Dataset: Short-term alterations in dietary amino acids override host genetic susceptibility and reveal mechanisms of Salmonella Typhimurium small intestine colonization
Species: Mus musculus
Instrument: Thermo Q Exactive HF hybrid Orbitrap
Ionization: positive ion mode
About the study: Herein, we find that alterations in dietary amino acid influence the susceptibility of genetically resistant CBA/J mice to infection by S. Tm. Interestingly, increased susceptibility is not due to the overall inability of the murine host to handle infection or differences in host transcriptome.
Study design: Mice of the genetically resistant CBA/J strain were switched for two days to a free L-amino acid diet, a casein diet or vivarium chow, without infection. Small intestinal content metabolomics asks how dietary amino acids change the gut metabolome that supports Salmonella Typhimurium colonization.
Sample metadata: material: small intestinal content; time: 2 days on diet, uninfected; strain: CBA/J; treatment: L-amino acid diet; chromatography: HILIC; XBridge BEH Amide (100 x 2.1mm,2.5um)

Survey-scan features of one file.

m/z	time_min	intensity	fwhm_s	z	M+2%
397.1790	1.85	2.7e6	4	1	6
482.3474	1.85	2.0e6	5	-	-
430.3161	1.85	8.6e5	4	1	-
230.1008	1.85	8.3e5	4	-	-
162.0549	1.85	4.7e5	3	-	-
246.1017	1.86	3.6e6	4	-	-
564.3562	1.86	3.1e6	5	-	-
208.0604	1.86	1.1e6	4	1	-
711.4212	1.86	5.7e5	4	1	-
228.0910	1.86	5.4e5	4	-	-
100.0758	1.86	2.0e6	2	-	-
492.2024	1.87	2.2e6	3	-	-
155.1543	1.87	7.8e5	3	-	-
483.3508	1.87	6.5e5	5	-	-
297.1444	1.87	3.3e6	4	1	-
515.1906	1.87	2.8e6	3	1	8
269.0897	1.87	1.7e6	5	1	-
270.1698	1.87	1.5e6	5	1	-
292.1656	1.87	1.5e6	6	1	5
291.1452	1.87	1.4e6	5	-	-
314.2323	1.87	4.6e5	4	1	-
514.1844	1.87	4.6e5	3	-	-
548.3250	1.87	7.7e5	6	-	-
233.0920	1.88	9.2e5	5	-	-
170.0600	1.88	9.1e5	5	1	-
642.4208	1.88	8.7e5	8	-	-
491.1926	1.88	7.0e5	4	-	-
230.1387	1.89	5.0e5	6	-	-
245.0921	1.90	1.3e6	5	1	-
168.0768	1.90	6.3e5	6	1	-
239.1489	1.91	1.9e6	8	-	-
444.2226	1.91	7.5e5	6	1	-
256.1753	1.92	8.0e5	8	-	-
344.2277	1.92	6.1e5	8	-	-
432.2802	1.92	4.6e5	9	-	-
212.1493	1.94	8.3e5	7	1	-
300.2015	1.94	7.7e5	8	-	-
388.2538	1.94	5.6e5	8	-	-
86.0605	1.96	6.8e5	5	-	-
329.1705	1.97	1.6e6	4	-	-
614.4260	1.97	1.2e6	7	1	-
226.1438	1.98	2.1e6	6	1	-
471.2812	1.99	2.1e6	8	1	-
480.2776	1.99	8.0e5	17	-	-
237.1332	1.99	5.1e5	6	-	-
219.1227	1.99	5.0e5	6	1	-
254.1597	2.00	6.2e5	6	-	-
168.1231	2.00	5.7e5	7	-	-
79.0215	2.01	1.6e6	2	-	-
151.0966	2.01	1.6e6	3	1	-
305.1106	2.01	5.0e5	4	-	-
362.1742	2.01	4.5e5	6	1	-
550.3407	2.02	3.4e6	15	-	-
298.0968	2.02	1.2e6	9	-	-
74.0964	2.03	3.4e6	22	-	-
79.0215	2.03	2.2e6	5	1	-
328.1865	2.03	6.2e5	7	-	-
551.3441	2.05	1.1e6	15	1	-
568.3396	2.05	6.1e5	14	-	-
248.1029	2.05	4.6e5	10	1	-
400.2692	2.05	4.7e5	9	-	-
529.2940	2.06	4.4e5	19	-	-
178.0863	2.08	1.9e6	5	1	-
293.1494	2.09	6.6e5	6	1	-
623.2821	2.10	4.7e5	8	1	-
236.0917	2.11	4.4e5	9	-	-
534.3094	2.12	1.6e6	11	1	3
525.3744	2.12	3.7e6	12	-	-
544.3396	2.12	1.2e6	14	1	-
516.2997	2.12	1.1e6	11	-	-
341.1818	2.12	5.4e5	5	-	-
177.0547	2.13	9.4e5	5	-	-
254.1022	2.13	8.9e5	5	-	-
498.2882	2.13	3.9e6	14	1	-
342.2022	2.13	2.1e6	6	1	-
252.0866	2.13	1.0e6	5	-	-
536.3252	2.14	7.7e5	15	1	-
319.1263	2.14	7.5e5	6	1	-
192.0689	2.14	5.4e5	5	-	-
122.0964	2.15	2.1e6	5	-	-
513.2993	2.16	1.5e6	11	1	-
122.0964	2.18	2.2e6	3	-	-
222.0761	2.19	3.8e6	2	1	-
224.0917	2.19	2.0e6	5	1	-
100.0758	2.19	1.4e6	6	1	-
161.0921	2.20	9.5e5	6	-	-
521.3432	2.21	3.6e6	12	-	-
220.1180	2.21	2.7e6	6	1	-
510.3556	2.22	9.8e5	12	-	-
190.1074	2.22	7.4e5	5	-	-
526.3772	2.22	6.3e5	12	1	-
116.0705	2.22	5.4e5	31	-	-
494.3242	2.22	7.7e5	12	-	-
518.3240	2.23	7.5e5	9	-	-
116.0705	2.23	5.3e5	20	-	-
74.0964	2.24	3.3e6	9	-	-
102.1278	2.24	1.0e6	34	-	-
514.2656	2.25	7.6e5	8	1	-
402.2849	2.26	1.3e6	8	1	-
172.1332	2.27	1.1e6	4	-	-
